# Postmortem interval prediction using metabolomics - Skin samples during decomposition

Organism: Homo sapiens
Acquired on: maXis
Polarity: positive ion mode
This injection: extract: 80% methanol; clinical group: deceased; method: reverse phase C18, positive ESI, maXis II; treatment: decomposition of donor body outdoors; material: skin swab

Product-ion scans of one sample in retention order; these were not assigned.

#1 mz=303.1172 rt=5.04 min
111.046 15
145.094 29
147.117 13
170.931 18
179.063 14
182.044 10
196.990 5
201.093 12
206.950 14
213.098 10
223.032 13
245.216 10
250.165 4
261.108 15
265.105 6
277.076 6
285.100 9
285.212 11
285.240 15
301.095 14
301.131 11
303.121 100

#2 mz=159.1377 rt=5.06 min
89.063 21
90.066 5
103.072 13
104.075 10
130.079 8
141.086 9
141.120 6
159.136 100

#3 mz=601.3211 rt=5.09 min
171.092 17
187.094 10
225.113 10
227.125 45
243.116 9
245.133 11
257.075 12
261.069 10
261.108 27
365.133 100
397.143 10
397.227 40
413.208 58
414.208 11
414.219 11
415.209 10
415.238 20
565.274 12
583.306 47
584.311 30
599.257 11
599.303 10

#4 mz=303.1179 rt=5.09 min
89.028 73
95.943 63
140.119 54
151.077 100
160.074 40
173.070 63
203.132 74
207.132 41
221.151 46
225.227 70
229.100 40
245.062 53
252.994 34
253.020 69
267.194 64
267.243 44
285.240 49
291.053 65
291.096 73
299.088 23

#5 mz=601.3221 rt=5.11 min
189.107 9
227.124 28
261.110 37
262.118 9
337.102 12
365.136 79
366.100 9
379.223 10
393.222 10
397.196 11
398.232 10
410.222 22
413.177 13
413.221 22
566.339 11
583.258 13
583.327 33
584.308 28
585.315 10
598.184 10
598.326 100
599.347 23

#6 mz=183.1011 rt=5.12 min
165.080 9
183.100 100

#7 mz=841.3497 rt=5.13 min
181.092 3
201.127 4
221.132 6
241.170 4
279.172 6
339.175 4
339.198 9
340.182 4
421.193 6
459.198 3
481.222 4
498.257 4
541.247 6
601.269 9
602.264 4
661.278 7
662.293 5
721.302 11
781.331 24
782.321 8
783.346 4
841.349 100

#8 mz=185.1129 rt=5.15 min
85.101 13
89.989 4
127.149 7
132.970 9
183.206 7
185.117 100

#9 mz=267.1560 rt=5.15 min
107.085 6
108.034 4
125.103 6
133.095 7
143.063 7
149.097 5
168.059 7
177.084 6
179.065 4
209.117 5
223.214 8
238.106 6
248.251 6
249.145 3
250.113 6
267.153 100

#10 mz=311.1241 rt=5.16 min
93.069 6
99.048 7
107.072 7
137.071 8
142.930 10
163.115 8
165.061 7
165.089 7
175.081 7
189.138 6
191.107 7
193.124 8
219.162 8
255.079 7
277.215 10
287.159 6
291.202 9
292.188 13
294.216 6
309.183 6
309.197 8
311.125 100

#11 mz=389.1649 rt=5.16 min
105.052 30
145.063 20
161.134 21
163.070 20
167.036 24
172.946 44
190.955 21
193.157 26
197.076 21
219.100 24
233.072 21
325.203 32
341.121 45
343.136 24
359.118 31
377.139 45
379.118 22
387.079 22
387.135 25
387.194 23
387.360 23
389.168 100

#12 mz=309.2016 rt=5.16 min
99.077 30
108.087 27
135.043 26
137.053 19
142.936 41
145.102 34
153.086 30
154.123 37
169.101 18
173.093 21
175.117 25
189.106 20
199.072 33
209.034 18
255.123 32
291.194 33
292.173 18
292.234 18
293.203 27
304.108 25
307.137 41
309.202 100

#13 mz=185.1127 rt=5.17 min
85.102 12
124.084 10
127.091 11
129.160 8
163.118 15
185.111 100

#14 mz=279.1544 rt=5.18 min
125.075 37
135.098 60
137.088 63
145.048 42
163.037 13
167.128 63
177.132 38
191.143 63
221.149 58
233.151 100
239.130 48
260.207 56
263.040 48
263.197 45
277.200 63

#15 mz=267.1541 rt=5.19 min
97.095 10
99.116 9
111.045 11
115.027 9
137.126 11
184.076 11
193.074 10
205.196 13
209.093 9
219.047 12
225.016 11
245.075 10
249.137 10
249.182 15
249.233 12
250.184 10
251.152 12
251.194 16
265.149 17
265.186 11
265.247 16
267.155 100

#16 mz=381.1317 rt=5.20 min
125.099 22
133.089 26
180.071 34
195.149 23
197.133 21
202.106 21
207.062 22
209.122 23
223.123 28
241.011 24
259.102 27
292.099 23
311.198 26
311.230 20
333.207 29
343.267 20
347.178 20
349.187 20
357.156 23
363.296 22
379.106 38
379.227 100

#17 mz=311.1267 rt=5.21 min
109.030 15
113.093 19
161.096 15
163.112 21
165.089 16
173.120 15
179.112 43
181.124 17
185.117 17
189.113 19
195.137 16
208.128 18
209.112 21
233.148 22
236.131 16
257.054 15
261.090 21
277.182 27
277.210 29
291.188 32
295.230 75
311.125 100

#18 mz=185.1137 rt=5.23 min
95.075 11
97.102 8
101.056 8
107.069 8
109.075 14
125.091 8
185.112 100

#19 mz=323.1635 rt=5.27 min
107.041 4
175.050 5
176.084 9
177.088 14
178.137 4
189.090 7
230.135 5
237.097 4
243.093 6
243.864 5
251.122 4
259.167 7
261.166 4
265.246 5
277.224 5
281.118 5
283.117 4
292.082 4
321.036 5
321.099 22
321.206 31
323.167 100

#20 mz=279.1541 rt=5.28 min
93.071 15
95.082 21
97.102 13
101.065 15
105.033 9
105.060 14
127.108 13
153.135 21
159.117 7
165.126 17
179.106 9
206.199 9
223.140 8
233.225 10
234.132 7
243.208 10
261.041 7
261.223 8
263.195 15
277.169 12
277.187 11
279.158 100

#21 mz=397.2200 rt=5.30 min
93.073 23
105.034 25
109.105 14
127.113 14
128.113 12
149.090 13
163.094 19
165.130 16
183.098 23
185.120 18
207.037 17
215.085 18
247.103 14
261.117 16
357.162 14
377.217 14
395.100 14
395.142 37
395.167 39
395.225 17
395.252 29
397.214 100

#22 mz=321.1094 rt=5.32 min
110.937 11
183.098 24
191.008 13
199.228 8
201.056 10
233.148 32
240.892 13
243.151 23
269.065 10
271.078 24
275.048 23
276.200 14
277.182 18
282.167 22
318.112 25
319.151 18
319.174 22
319.249 23
319.298 69
321.109 100

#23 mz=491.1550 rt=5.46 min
105.034 44
106.032 3
149.058 29
160.993 9
161.996 3
197.004 6
215.028 6
267.045 8
273.068 3
285.067 9
334.096 100
335.097 18
345.063 7
371.080 10
372.087 5
389.090 5
475.104 38
476.112 7

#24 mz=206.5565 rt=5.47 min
105.034 100
106.026 25
137.049 7
161.997 19
171.003 15
179.005 16
189.050 16
197.013 33

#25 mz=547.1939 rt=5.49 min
233.077 17
337.103 100
338.105 14
339.110 3
545.323 6

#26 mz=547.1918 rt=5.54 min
233.076 14
337.102 100
338.063 5
338.105 18
545.180 6
545.300 5
545.338 3

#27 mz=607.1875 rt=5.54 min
291.191 6
292.201 4
293.160 4
337.104 100
337.195 4
337.225 7
338.106 22
339.117 3
339.250 11
353.099 3
365.122 4
366.137 4
421.223 4
605.367 4

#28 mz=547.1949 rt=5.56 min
233.077 17
234.078 6
337.106 100
338.105 20
339.252 6
545.327 4
545.350 4

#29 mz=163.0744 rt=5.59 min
101.103 10
105.035 61
107.915 5
163.072 100

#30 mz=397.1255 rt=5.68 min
109.109 12
149.062 10
163.066 34
173.025 10
193.117 12
215.016 11
231.054 16
245.045 13
245.077 100
246.075 13
254.107 10
278.272 9
287.050 9
301.119 9
337.108 11
339.185 10
352.257 10
356.215 10
395.185 9
395.234 23
395.283 16
397.123 27

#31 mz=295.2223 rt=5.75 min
159.117 16
163.146 16
165.087 15
166.066 18
179.144 26
181.122 14
182.103 14
185.006 13
195.143 13
210.073 12
219.057 13
224.067 15
235.164 13
239.183 11
249.139 15
277.192 21
277.217 28
278.222 22
279.229 29
293.168 11
293.215 34
295.224 100

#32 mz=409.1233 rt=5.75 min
99.043 7
128.072 6
137.100 7
161.082 7
177.171 9
179.105 7
180.977 6
189.110 8
207.067 5
207.168 6
213.153 6
223.134 5
228.165 5
271.196 5
278.146 7
281.212 6
285.107 7
299.109 8
406.252 6
407.041 5
407.146 19
409.122 100

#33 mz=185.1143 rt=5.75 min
143.144 100
167.105 30

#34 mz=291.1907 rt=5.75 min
89.063 8
99.019 11
99.081 15
100.035 12
127.103 9
127.120 11
129.088 13
163.091 10
169.067 7
175.107 14
193.123 25
234.103 4
237.228 7
240.011 6
269.056 8
272.199 11
273.225 11
275.188 8
289.178 11
289.262 8
291.189 100

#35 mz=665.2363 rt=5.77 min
171.104 3
325.174 4
337.105 77
338.109 15
351.117 100
352.122 19
353.114 5
365.133 3
663.301 3
663.382 10
663.430 15

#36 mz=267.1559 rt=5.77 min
95.056 29
98.978 71
111.110 16
147.093 38
155.049 29
160.122 31
181.127 23
197.009 15
203.164 26
205.166 49
211.121 36
213.127 52
223.208 100
233.145 40
243.077 26
249.127 54
249.152 59
249.206 33
249.237 26
251.191 64
265.209 41

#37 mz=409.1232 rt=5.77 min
111.070 48
149.116 50
153.063 72
171.976 48
194.115 74
211.168 50
216.747 47
217.163 52
223.088 61
231.217 50
247.130 57
275.168 54
277.200 54
283.029 51
339.231 48
371.162 46
377.242 47
393.271 50
393.344 56
407.138 87
407.247 100
407.326 61

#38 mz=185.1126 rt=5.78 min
143.958 13
181.955 10
185.113 100

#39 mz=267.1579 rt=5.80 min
81.043 19
98.910 9
98.984 52
123.085 10
136.994 13
155.044 12
173.095 16
185.141 13
193.064 12
205.205 9
211.111 40
212.072 11
215.024 9
232.221 8
233.037 13
235.214 7
245.009 13
249.198 15
251.173 14
251.199 23
265.116 12
267.158 100

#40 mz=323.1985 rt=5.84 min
97.070 44
98.981 45
109.104 35
111.086 29
117.088 34
121.077 34
151.117 37
155.010 30
156.988 29
181.159 37
193.123 36
211.064 90
213.003 29
213.058 97
249.119 49
267.136 100
268.139 72
269.093 47
278.219 35
283.228 41
305.229 47
307.276 35

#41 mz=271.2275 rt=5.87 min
81.066 71
93.073 65
97.099 100
107.073 52
110.101 58
123.117 42
125.098 60
125.126 46
152.989 46
171.120 35
184.139 26
189.096 62
194.185 79
211.095 57
212.211 47
217.193 47
218.074 41
225.221 39
235.193 100
254.207 57
267.988 65

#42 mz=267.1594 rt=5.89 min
99.078 11
113.061 7
169.125 10
169.149 3
203.173 9
205.196 16
207.175 11
207.202 10
211.066 7
220.172 7
241.170 9
248.171 10
249.199 12
251.174 9
265.099 10
267.156 100

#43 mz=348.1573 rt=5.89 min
163.073 61
179.148 44
235.039 100
236.040 43
243.142 68
254.230 44
265.261 57
271.053 77
271.126 70
277.215 47
289.199 54
291.075 47
293.100 53
297.240 46
305.252 48
313.222 59
313.262 59
324.014 54
327.170 46
328.229 48
329.275 43
346.334 72

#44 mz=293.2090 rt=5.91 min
95.085 7
99.082 6
99.994 7
129.047 5
138.054 8
177.084 5
179.119 7
181.969 7
200.977 8
215.005 6
221.087 6
222.147 7
233.141 8
239.185 10
247.208 6
248.183 8
251.213 5
253.011 7
259.233 6
277.228 6
291.188 6
293.206 100

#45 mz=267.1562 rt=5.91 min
105.034 80
111.122 65
121.102 82
151.146 100
185.089 55
185.158 84
223.065 69
239.133 67
249.132 75
249.212 86

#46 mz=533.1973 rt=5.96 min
105.034 58
125.062 28
153.125 26
155.097 27
163.076 78
189.120 38
227.127 41
234.040 27
245.134 26
362.119 100
369.210 41
370.188 45
371.219 33
387.196 38
387.213 39
388.221 35
503.135 100
504.139 46
513.305 44
531.253 32
531.280 28
531.352 71

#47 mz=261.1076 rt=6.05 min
105.038 8
144.106 8
163.062 7
189.155 9
219.235 4
235.181 6
245.176 13
261.105 100

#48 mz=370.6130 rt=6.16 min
99.084 8
105.031 42
109.097 7
111.095 8
139.142 11
162.947 6
163.043 13
163.071 100
164.083 9
175.143 7
178.141 9
194.975 7
257.190 6
267.017 6
291.279 7
299.255 8
316.013 7
335.303 7
340.036 9
353.241 7
353.302 6
368.143 22

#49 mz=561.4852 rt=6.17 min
89.057 5
117.089 6
121.066 14
133.085 28
165.089 9
171.120 6
175.110 5
177.115 32
199.124 6
209.113 9
221.140 11
247.204 15
263.276 5
283.182 8
291.219 8
293.249 7
407.201 5
419.383 9
451.220 8
495.266 8
543.466 7
561.479 100

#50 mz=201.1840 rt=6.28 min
83.086 5
95.070 5
103.056 4
103.072 6
117.090 8
121.104 7
125.092 2
157.066 5
159.138 7
161.083 2
163.150 4
167.133 6
181.151 5
183.170 4
185.084 7
201.182 100

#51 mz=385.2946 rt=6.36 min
115.073 4
129.063 3
141.088 5
165.084 3
169.092 3
177.113 2
183.138 3
185.052 3
185.110 3
201.091 3
211.192 2
216.131 3
241.188 4
251.165 3
252.168 4
300.295 4
343.126 2
368.290 5
369.246 2
383.258 3
383.336 3
385.289 100

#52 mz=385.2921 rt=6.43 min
89.055 6
108.055 4
153.107 6
167.067 5
169.089 5
189.116 4
193.198 8
195.137 4
211.073 6
219.158 6
221.125 5
225.211 6
233.074 4
235.192 4
249.160 5
249.187 7
265.155 4
309.155 5
323.222 4
368.227 4
383.271 4
385.290 100

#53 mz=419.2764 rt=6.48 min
89.051 3
89.064 4
105.036 3
131.072 3
133.083 3
163.077 26
163.169 3
164.085 5
177.105 4
183.204 3
190.099 3
225.027 4
239.140 5
271.233 3
293.125 2
356.092 3
365.165 3
382.305 3
401.198 3
401.256 3
417.271 3
419.274 100

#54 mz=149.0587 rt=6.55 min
105.032 72
149.058 100

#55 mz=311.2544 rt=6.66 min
95.079 1
111.122 2
141.119 2
149.136 2
179.175 4
189.160 1
191.092 2
197.051 1
199.166 2
224.126 2
265.243 2
275.193 2
291.183 2
293.165 1
293.218 2
293.250 3
294.254 1
308.929 1
309.177 2
309.197 2
309.231 2
311.254 100

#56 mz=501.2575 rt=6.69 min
189.125 3
215.009 3
215.041 11
223.215 3
231.151 2
317.101 2
327.137 3
343.131 3
371.122 7
400.196 2
401.201 5
427.187 3
443.325 4
445.193 9
446.191 3
457.335 2
481.270 2
481.364 2
483.287 3
499.316 3
499.347 2
501.257 100

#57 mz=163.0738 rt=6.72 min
105.034 20
163.076 100

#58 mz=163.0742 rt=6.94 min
103.058 10
105.034 24
106.037 13
118.042 12
163.073 100

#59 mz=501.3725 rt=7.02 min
115.078 3
121.010 3
167.102 3
196.998 3
231.140 3
233.080 4
243.213 4
251.140 3
261.110 7
262.095 4
265.132 3
271.198 3
283.153 5
293.196 3
298.225 3
319.222 3
425.332 4
485.042 4
487.340 3
499.292 5
499.364 6
501.367 100

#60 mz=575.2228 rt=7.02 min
167.076 3
171.092 5
175.146 5
191.145 4
224.099 4
233.084 4
253.146 5
255.165 4
261.105 17
262.105 5
278.222 3
291.110 3
337.106 44
338.058 5
338.108 7
345.156 5
365.131 100
366.138 9
367.283 4
573.144 6
573.177 8
573.358 5

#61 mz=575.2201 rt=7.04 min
125.138 5
165.126 6
185.085 5
233.072 8
261.048 5
261.109 42
262.111 12
285.162 5
325.200 8
326.190 5
337.029 6
337.098 47
338.106 22
339.115 5
357.187 6
365.136 100
366.141 23
412.345 7
573.177 8
573.330 8
573.400 11
573.455 5

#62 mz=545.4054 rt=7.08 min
81.032 2
117.092 5
159.141 3
167.001 3
175.136 6
176.133 4
186.124 2
233.081 3
233.183 3
255.146 2
267.126 3
291.218 6
295.102 2
331.201 3
337.106 24
338.090 4
369.187 3
389.168 2
424.331 2
525.410 3
529.291 2
545.400 100

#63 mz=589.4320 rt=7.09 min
149.057 7
153.075 8
177.109 8
177.123 7
197.140 8
202.050 7
203.067 8
263.082 6
267.155 7
269.116 8
271.217 8
278.189 6
304.150 7
327.121 9
335.176 7
393.349 16
409.342 6
411.351 17
533.329 8
586.358 9
587.392 9
589.426 100
